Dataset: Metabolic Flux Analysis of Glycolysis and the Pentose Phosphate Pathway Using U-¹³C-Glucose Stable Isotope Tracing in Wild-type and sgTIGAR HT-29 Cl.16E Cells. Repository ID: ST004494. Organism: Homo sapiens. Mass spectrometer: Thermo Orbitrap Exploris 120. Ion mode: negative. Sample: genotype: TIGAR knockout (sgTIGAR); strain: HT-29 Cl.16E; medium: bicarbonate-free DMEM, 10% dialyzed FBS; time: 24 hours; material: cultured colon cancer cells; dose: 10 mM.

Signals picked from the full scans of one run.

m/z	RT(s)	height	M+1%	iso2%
568.396	33	4.8e5	-	-
329.233	33	4.7e5	28	-
557.424	33	4.6e5	-	-
249.032	33	4.1e5	-	-
824.561	33	4.0e5	37	74
604.362	33	4.0e5	30	-
462.299	33	3.9e5	-	-
578.346	33	3.9e5	-	-
563.347	33	3.8e5	-	-
339.041	33	3.7e5	-	-
559.431	33	3.6e5	-	-
838.542	33	3.5e5	38	-
567.389	33	3.5e5	-	-
287.223	33	3.5e5	-	-
599.424	33	3.1e5	-	-
807.504	33	3.1e5	60	-
568.363	33	3.1e5	-	-
850.578	33	3.0e5	65	-
566.345	33	2.9e5	42	-
597.418	33	2.7e5	-	-
537.331	33	2.6e5	-	-
449.327	33	2.6e5	-	-
838.607	33	2.5e5	50	59
636.350	33	2.4e5	-	-
509.335	33	2.4e5	-	-
598.422	33	2.3e5	-	-
435.252	33	2.2e5	-	-
600.331	33	2.1e5	-	-
596.416	33	2.0e5	-	-
557.321	33	2.0e5	-	-
555.417	33	1.9e5	-	-
436.283	33	1.9e6	22	-
500.278	33	1.6e6	24	-
303.064	33	1.5e6	18	36
498.263	33	1.3e6	33	-
524.278	33	1.2e6	39	-
480.310	33	1.1e6	29	17
285.126	33	9.4e5	-	-
221.082	33	9.4e5	-	-
527.288	33	8.5e5	25	-
